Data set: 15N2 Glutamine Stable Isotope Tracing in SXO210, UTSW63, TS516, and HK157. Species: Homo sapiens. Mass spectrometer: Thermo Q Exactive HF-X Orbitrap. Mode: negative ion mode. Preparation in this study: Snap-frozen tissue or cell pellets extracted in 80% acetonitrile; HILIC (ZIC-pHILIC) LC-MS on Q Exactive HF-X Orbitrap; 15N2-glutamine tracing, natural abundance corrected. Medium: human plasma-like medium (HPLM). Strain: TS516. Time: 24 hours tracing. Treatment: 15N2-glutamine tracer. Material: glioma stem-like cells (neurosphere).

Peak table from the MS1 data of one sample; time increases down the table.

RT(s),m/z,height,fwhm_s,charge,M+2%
449,156.998,1.1e5,37,-,-
449,245.979,1.1e5,10,-,-
449,305.095,1.1e5,8,-,-
449,170.010,7.5e4,10,-,-
449,526.071,7.1e4,6,-,-
449,284.110,7.0e4,6,-,-
449,132.923,6.8e4,16,-,-
449,294.069,6.7e4,9,-,-
449,373.019,6.3e4,7,-,-
449,415.004,6.2e4,8,-,-
449,359.043,6.2e4,8,-,-
449,417.002,6.2e4,8,-,-
449,205.052,6.2e4,29,-,-
449,341.150,5.3e4,6,-,-
449,399.030,5.1e4,7,-,-
449,401.028,4.9e4,6,-,-
449,185.118,4.9e4,41,-,-
449,192.036,4.8e4,13,-,-
449,241.055,4.5e4,6,-,-
449,101.080,3.9e4,20,-,-
449,197.958,3.7e4,12,-,-
450,361.007,6.3e5,10,1,8
450,283.029,6.3e5,10,1,-
450,299.087,5.4e5,7,1,7
450,112.051,4.7e5,9,-,-
450,366.109,3.5e5,21,-,-
450,205.991,2.1e5,8,-,-
450,357.046,1.7e5,8,-,-
450,310.125,1.5e5,8,-,-
450,510.097,1.1e5,7,-,-
450,250.021,9.3e4,11,-,-
450,189.003,9.2e4,9,-,-
450,452.139,8.7e4,6,-,-
450,241.092,8.7e4,7,-,-
450,343.069,8.3e4,7,-,-
450,302.928,7.7e4,10,-,-
450,168.036,7.3e4,7,-,-
450,261.953,7.2e4,9,-,-
450,96.020,6.5e4,6,-,-
450,137.986,5.6e4,15,-,-
450,430.978,5.5e4,6,-,-
450,182.021,5.5e4,27,-,-
450,152.996,5.0e4,6,-,-
450,407.901,4.9e4,9,-,-
450,137.024,4.9e4,15,-,-
450,474.960,4.8e4,8,-,-
450,181.036,4.6e4,17,-,-
450,256.095,4.0e4,7,-,-
450,265.019,3.8e4,6,-,-
452,168.018,5.3e5,9,-,-
452,251.998,1.7e5,8,-,-
452,320.072,1.6e5,6,-,-
452,308.116,1.5e5,7,-,-
452,166.039,1.5e5,8,-,-
452,230.016,1.2e5,8,-,-
452,321.069,9.5e4,9,-,-
452,312.908,8.9e4,7,-,-
452,336.046,8.6e4,6,-,-
452,171.006,8.6e4,9,-,-
452,115.015,8.5e4,37,-,-
452,294.991,7.2e4,9,-,-
452,494.123,6.6e4,7,-,-
452,247.976,6.6e4,10,-,-
452,214.044,6.3e4,10,-,-
452,178.072,5.6e4,8,-,-
452,208.010,5.6e4,8,-,-
452,263.950,5.4e4,8,-,-
452,127.999,5.3e4,42,-,-
452,365.116,5.0e4,5,-,-
452,243.055,4.1e4,37,-,-
452,568.056,3.9e4,5,-,-
453,166.982,4.1e5,8,-,-
453,167.017,3.0e5,3,-,-
453,224.979,2.6e5,7,-,-
453,166.013,2.3e5,8,-,-
453,124.015,2.1e5,7,-,-
453,271.102,1.6e5,5,-,-
453,76.970,1.3e5,21,-,-
453,167.009,9.4e4,8,-,-
453,114.936,6.9e4,11,-,-
453,379.028,5.7e4,10,-,-
453,241.217,5.0e4,17,-,-
453,357.031,4.7e4,5,-,-
453,214.009,4.1e4,11,-,-
453,117.055,3.8e4,8,-,-
454,298.114,7.8e5,7,1,-
454,211.001,1.8e5,7,-,-
454,306.100,1.3e5,6,-,-
454,180.087,1.0e5,13,-,-
454,300.002,8.2e4,6,-,-
454,438.984,6.9e4,10,-,-
454,307.979,5.1e4,10,-,-
454,307.113,5.0e4,6,-,-
454,292.016,4.8e4,5,-,-
454,157.006,4.6e4,23,-,-
454,129.030,3.6e4,19,-,-
454,472.963,3.5e4,9,-,-
455,176.009,3.2e5,6,-,-
455,119.054,2.8e5,8,-,-
455,72.009,2.2e5,6,-,-
